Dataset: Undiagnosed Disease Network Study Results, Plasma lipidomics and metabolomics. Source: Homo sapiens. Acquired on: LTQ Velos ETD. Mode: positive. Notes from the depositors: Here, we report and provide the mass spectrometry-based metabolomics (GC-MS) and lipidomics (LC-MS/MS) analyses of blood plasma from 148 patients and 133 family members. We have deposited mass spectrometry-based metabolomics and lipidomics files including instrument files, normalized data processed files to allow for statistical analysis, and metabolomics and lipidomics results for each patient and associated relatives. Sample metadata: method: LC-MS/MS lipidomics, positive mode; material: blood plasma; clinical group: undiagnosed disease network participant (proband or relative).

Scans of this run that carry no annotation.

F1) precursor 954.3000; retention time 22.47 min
**s [>50%]** 237.079
**m [15-50%]** 239.075, 238.080
**w [<15%]** 313.096, 312.099, 311.098, 299.061, 281.051, 225.043, 223.064, 221.084, 207.068, 207.032, 163.060, 149.044

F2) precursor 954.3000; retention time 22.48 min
**s [>50%]** 905.146
**m [15-50%]** 904.265
**w [<15%]** 903.049, 683.128, 682.136, 681.135, 609.194, 607.116, 312.041, 311.033, 239.027, 238.004, 237.031

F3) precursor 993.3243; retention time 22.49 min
**s [>50%]** 956.417, 582.813
**m [15-50%]** 978.181, 976.635, 975.761, 946.822, 917.096, 908.303, 873.761, 837.503, 833.912, 810.941, 808.593, 797.904, 701.413, 549.519, 309.168
**w [<15%]** 910.608

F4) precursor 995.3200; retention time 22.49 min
**s [>50%]** 959.388, 934.868, 858.423
**m [15-50%]** 935.632, 932.632, 877.543, 833.538, 221.111
**w [<15%]** 693.937

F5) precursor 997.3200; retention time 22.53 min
**s [>50%]** 978.874, 937.823, 920.255, 827.379, 809.298, 797.475, 687.457
**m [15-50%]** 979.981, 961.719, 912.586, 909.786, 883.636, 855.003, 853.642, 835.863, 831.533, 430.028, 429.220

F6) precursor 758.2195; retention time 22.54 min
**s [>50%]** 415.037, 341.018, 299.062, 281.051, 149.045
**m [15-50%]** 429.089, 359.029, 355.070, 225.043, 221.084, 147.066
**w [<15%]** 475.003, 344.976, 326.966, 285.010, 239.095, 207.032, 167.055

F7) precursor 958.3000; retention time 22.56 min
**s [>50%]** 909.176
**m [15-50%]** 908.132
**w [<15%]** 906.413, 704.483, 687.258, 686.173, 685.230, 684.250, 683.120, 612.246, 611.128, 610.295, 313.219, 241.074, 240.016, 239.071, 238.061, 237.073

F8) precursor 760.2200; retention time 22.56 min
**s [>50%]** 417.035, 341.018, 299.062, 281.051, 221.084, 149.045
**m [15-50%]** 431.087, 416.037, 415.037, 361.026, 359.029, 357.068, 355.070, 343.015, 301.059, 283.048, 282.052, 184.073

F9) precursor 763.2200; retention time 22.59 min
**s [>50%]** 283.048, 184.073, 149.045
**m [15-50%]** 638.584, 418.034, 417.034, 361.026, 344.016, 343.015, 302.059, 301.059, 300.062, 284.049, 282.051, 281.051, 223.081, 221.084, 151.041

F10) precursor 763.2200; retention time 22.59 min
**s [>50%]** 638.526, 508.044, 507.059, 506.054, 505.063, 432.035, 431.062, 284.003, 283.006, 282.026, 281.018
**m [15-50%]** 639.618, 504.074, 434.020, 433.016, 301.022, 285.013, 183.995

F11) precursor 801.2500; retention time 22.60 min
**s [>50%]** 184.033
**m [15-50%]** 782.710, 185.075
**w [<15%]** 783.638, 186.036

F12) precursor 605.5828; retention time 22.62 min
**s [>50%]** 588.419, 570.485, 346.252, 299.177
**w [<15%]** 586.535, 569.541, 300.133
